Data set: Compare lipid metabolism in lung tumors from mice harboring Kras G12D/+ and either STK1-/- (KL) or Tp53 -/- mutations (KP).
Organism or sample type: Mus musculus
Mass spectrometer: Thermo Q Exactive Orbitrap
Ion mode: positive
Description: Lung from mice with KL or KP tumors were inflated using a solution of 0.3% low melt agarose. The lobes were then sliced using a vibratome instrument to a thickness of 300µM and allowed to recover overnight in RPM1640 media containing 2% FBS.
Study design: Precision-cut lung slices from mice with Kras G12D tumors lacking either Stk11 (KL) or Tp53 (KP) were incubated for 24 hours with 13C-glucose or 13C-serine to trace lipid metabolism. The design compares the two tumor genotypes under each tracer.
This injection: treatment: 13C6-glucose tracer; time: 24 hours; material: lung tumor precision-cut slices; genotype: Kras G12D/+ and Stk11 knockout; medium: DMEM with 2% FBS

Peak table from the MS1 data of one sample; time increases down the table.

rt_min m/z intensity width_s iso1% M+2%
12.72 548.540 7.6e6 5 45 -
12.72 566.551 5.9e6 5 38 -
12.72 906.791 5.2e6 23 - -
12.72 524.540 2.4e6 5 49 -
12.72 647.503 2.0e6 5 38 -
12.72 836.671 1.8e6 7 - -
12.72 791.562 1.5e6 18 - -
12.72 650.514 1.3e6 4 - -
12.72 687.496 1.1e6 6 - -
12.72 618.508 9.4e5 3 - -
12.73 1508.199 4.5e6 5 99 -
12.73 665.514 4.5e6 5 45 16
12.73 773.638 3.6e6 3 - -
12.73 791.698 3.2e6 7 46 -
12.73 1538.153 2.6e6 6 104 -
12.73 785.676 2.6e6 4 - -
12.73 735.608 2.1e6 4 - -
12.73 1511.210 2.1e6 5 70 51
12.73 597.488 1.2e6 5 - -
12.74 1574.212 3.3e6 6 100 -
12.74 1467.153 1.1e6 3 - -
12.74 1555.128 1.1e6 4 - -
12.75 777.651 7.5e6 6 59 85
12.75 776.648 6.4e6 6 - -
12.75 774.642 6.0e6 5 - -
12.75 770.626 4.4e6 6 - -
12.75 771.630 4.1e6 6 - -
12.75 787.684 3.9e6 6 70 107
12.75 793.704 3.7e6 5 - -
12.75 1496.163 2.1e6 6 97 -
12.75 1491.156 1.5e6 8 - -
12.75 1583.218 1.4e6 8 - -
12.75 1464.137 1.1e6 8 96 -
12.76 1524.195 9.5e6 5 95 52
12.76 775.645 5.9e6 6 - -
12.76 781.664 4.6e6 5 48 70
12.76 1528.112 2.7e6 8 123 99
12.76 723.564 1.7e6 4 - -
12.76 1537.230 1.2e6 6 - -
12.76 1519.177 1.0e6 12 88 -
